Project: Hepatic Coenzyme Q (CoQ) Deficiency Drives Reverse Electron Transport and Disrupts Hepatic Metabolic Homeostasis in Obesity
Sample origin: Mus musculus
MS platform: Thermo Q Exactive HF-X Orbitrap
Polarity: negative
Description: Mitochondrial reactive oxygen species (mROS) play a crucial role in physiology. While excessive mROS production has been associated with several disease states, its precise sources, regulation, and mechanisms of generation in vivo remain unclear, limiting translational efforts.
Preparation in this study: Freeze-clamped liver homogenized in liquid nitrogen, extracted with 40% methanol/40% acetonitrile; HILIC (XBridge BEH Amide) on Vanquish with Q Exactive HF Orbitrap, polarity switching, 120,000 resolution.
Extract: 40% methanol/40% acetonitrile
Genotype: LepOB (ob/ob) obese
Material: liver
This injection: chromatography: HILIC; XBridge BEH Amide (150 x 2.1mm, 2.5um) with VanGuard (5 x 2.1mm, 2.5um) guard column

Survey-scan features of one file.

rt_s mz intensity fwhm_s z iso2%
518 232.764 3.5e5 14 - -
518 112.923 3.4e5 34 - -
518 234.762 2.4e5 12 - -
524 357.104 1.2e6 10 1 2
530 403.556 4.5e5 7 - -
530 558.065 2.8e5 6 1 -
534 346.056 2.5e6 7 1 1
538 321.088 3.0e5 17 1 5
540 171.007 3.9e6 7 1 1
540 96.960 1.5e6 7 - -
540 253.010 2.0e5 7 - -
541 132.982 2.5e5 121 - -
545 662.102 5.1e6 6 1 5
545 540.054 1.1e6 6 1 -
545 355.088 3.6e5 6 - -
545 744.106 2.1e5 6 1 -
547 98.972 2.6e6 11 - -
547 606.074 2.3e6 6 1 5
547 178.945 2.2e6 9 - -
547 240.908 8.2e5 7 - -
547 180.941 8.2e5 7 - -
547 302.534 7.3e5 6 2 -
547 318.885 5.5e5 7 1 55
547 122.970 4.7e5 6 - -
547 316.889 3.4e5 9 1 -
547 237.916 3.1e5 10 - -
547 628.057 2.4e5 6 1 -
547 179.945 2.1e5 10 1 36
548 236.916 2.3e6 10 - -
548 238.912 2.2e6 9 - -
548 176.950 1.4e6 11 - -
548 234.921 7.6e5 11 - -
548 296.937 4.8e5 9 - -
548 294.942 3.8e5 10 - -
548 239.911 3.3e5 9 1 30
548 376.856 2.4e5 7 1 66
548 131.035 2.4e5 9 - -
550 333.059 5.1e5 6 - -
551 229.012 5.4e5 7 1 -
551 117.019 2.7e5 7 - -
553 323.029 3.7e6 6 1 2
557 204.971 2.1e5 41 - -
560 565.048 3.6e6 6 1 4
560 173.009 6.5e5 7 1 -
560 587.030 6.5e5 6 1 -
560 241.012 3.9e5 7 1 -
560 129.019 3.5e5 9 1 -
561 172.958 2.6e6 44 1 18
561 154.948 5.9e5 26 - -
561 196.994 4.1e5 16 1 13
561 173.958 2.5e5 41 - -
563 232.925 2.8e5 41 - -
570 96.970 2.2e6 15 - -
570 78.959 9.0e5 18 - -
570 178.973 3.4e5 18 - -
571 259.023 2.2e5 8 1 -
576 140.012 5.1e5 9 - -
576 322.045 2.5e5 7 1 -
577 194.906 9.1e6 17 - -
577 195.906 1.5e6 15 1 2
577 272.883 1.3e6 17 - -
577 143.916 7.0e5 22 - -
577 236.953 5.3e5 15 1 2
577 192.912 4.7e5 17 - -
577 99.926 3.3e5 21 - -
577 273.883 2.5e5 15 1 14
578 116.929 4.6e6 17 - -
578 117.929 5.5e5 15 1 -
578 629.136 3.3e5 5 1 -
578 196.902 3.1e5 11 1 8
578 114.934 2.4e5 17 - -
579 132.982 2.1e5 6 - -
583 362.051 5.5e5 7 1 -
585 289.033 4.4e5 9 1 -
588 154.948 4.1e5 17 - -
590 174.954 2.2e5 9 - -
595 672.058 5.1e6 8 1 51
595 426.022 1.5e6 8 1 2
595 335.526 1.4e6 8 - -
595 611.145 1.1e6 9 1 7
595 305.069 7.3e5 9 2 -
595 336.525 6.7e5 8 2 -
595 627.061 4.7e5 8 1 45
595 191.020 3.2e5 8 1 -
595 336.028 2.7e5 8 - -
596 247.843 1.1e6 37 1 31
596 245.845 9.3e5 38 - -
596 180.957 8.6e5 22 1 49
596 675.061 5.8e5 8 - -
596 694.042 5.8e5 9 1 52
596 269.889 2.8e5 27 1 90
596 333.029 2.8e5 21 2 -
596 203.835 2.8e5 28 - -
596 205.833 2.5e5 25 - -
596 136.967 2.4e5 13 - -
596 667.065 2.1e5 22 1 45
596 101.061 2.0e5 52 - -
604 134.866 4.0e6 28 - -
604 132.868 3.7e6 29 - -
604 242.080 1.6e6 10 1 1
604 136.863 1.3e6 21 - -
604 168.043 9.4e5 10 1 -
604 223.799 2.2e5 36 1 52
606 259.022 8.4e5 6 1 -
609 234.762 4.8e5 21 - -
609 114.902 4.3e5 30 - -
609 132.982 2.5e5 21 - -
611 156.912 9.8e5 34 1 44
611 232.764 8.1e5 21 - -
611 154.947 7.8e5 11 - -
611 112.923 5.4e5 34 - -
611 230.766 4.9e5 24 - -
611 114.921 2.3e5 33 - -
621 402.995 2.0e5 11 1 -
623 579.027 2.9e5 7 1 -
627 191.020 4.6e5 20 1 -
669 181.010 3.0e5 310 - -
669 204.971 2.3e5 308 - -
669 147.947 2.0e5 252 - -
682 136.863 2.1e5 7 - -
687 505.989 2.4e5 15 1 -
773 176.950 3.5e5 9 - -
773 236.916 2.5e5 9 - -
773 178.945 2.4e5 9 - -
773 238.912 2.2e5 9 - -
775 98.972 5.7e5 45 - -
776 143.916 2.2e5 26 - -
781 194.906 1.9e6 16 - -
781 116.929 1.2e6 23 - -
781 272.883 2.6e5 15 - -
782 195.906 3.0e5 15 1 -
782 96.970 2.9e5 32 - -
819 145.098 5.3e5 22 1 -
819 136.863 2.3e5 20 - -
821 134.866 8.2e5 31 - -
861 99.006 6.4e5 583 - -
863 156.912 4.1e5 133 - -
863 247.843 3.9e5 134 - -
863 136.863 2.3e5 10 - -
871 132.868 9.9e5 88 - -
871 114.902 2.1e5 112 - -
873 136.863 2.4e5 21 - -
873 112.923 2.3e5 39 - -
887 98.972 2.1e5 17 - -
898 132.868 6.0e5 8 - -
904 132.868 5.5e5 7 - -
924 256.996 2.8e5 95 1 -
925 217.003 8.6e6 27 1 1
925 132.868 5.4e5 22 - -
929 98.972 3.4e5 32 - -
929 176.949 2.3e5 14 - -
930 174.993 3.0e6 29 1 1
930 132.982 1.5e6 31 1 1
930 90.971 7.1e5 80 - -
930 299.006 3.9e5 25 1 -
930 201.026 2.8e5 29 1 14
932 194.906 3.0e6 10 - -
932 116.929 2.0e6 7 - -
932 143.916 6.4e5 6 - -
932 195.906 4.6e5 10 1 -
932 99.926 2.8e5 6 - -
932 272.883 2.8e5 17 - -
932 117.929 2.2e5 4 1 -
933 96.970 3.2e5 17 - -
938 232.979 5.7e5 163 1 2
955 196.994 1.2e6 190 - -
955 174.955 8.4e5 177 - -
955 76.970 6.8e5 92 - -
955 166.984 3.3e5 155 - -
960 132.868 2.5e5 44 - -
1043 181.010 2.0e5 182 - -
1068 154.948 2.2e6 184 - -
1068 155.947 2.2e5 183 - -
1070 292.946 2.3e5 157 - -
1079 172.958 9.5e6 184 - -
1079 155.002 1.5e6 245 1 3
1079 173.958 1.0e6 184 1 3
1079 310.902 4.7e5 49 - -
1080 232.925 1.9e6 170 - -
1080 292.892 3.8e5 49 - -
1080 233.924 2.9e5 162 - -
1093 176.984 3.7e5 161 - -
1110 94.981 7.8e6 148 - -
1110 119.017 1.4e6 126 1 3
1110 76.970 1.3e6 114 - -
1110 95.980 4.3e5 122 - -
1110 96.977 3.0e5 115 - -
1110 205.833 2.2e5 74 - -
1112 82.030 2.4e5 124 - -
1112 203.835 2.4e5 78 - -
1115 134.973 4.2e5 110 - -
1143 230.766 4.9e5 20 - -
1144 114.902 3.9e5 79 - -
1144 149.109 2.9e5 127 - -
1144 149.945 2.1e5 100 - -
1150 147.947 4.7e5 103 1 -
1151 134.866 1.8e6 46 - -
1151 132.868 1.7e6 55 - -
1151 232.764 9.7e5 33 - -
1151 234.762 6.2e5 31 - -
1151 230.766 5.7e5 14 - -
1151 136.863 4.2e5 53 - -
1151 245.845 4.2e5 50 1 107
1151 103.957 2.7e5 105 - -
1151 269.890 2.5e5 50 1 87
1160 188.940 2.1e5 123 - -
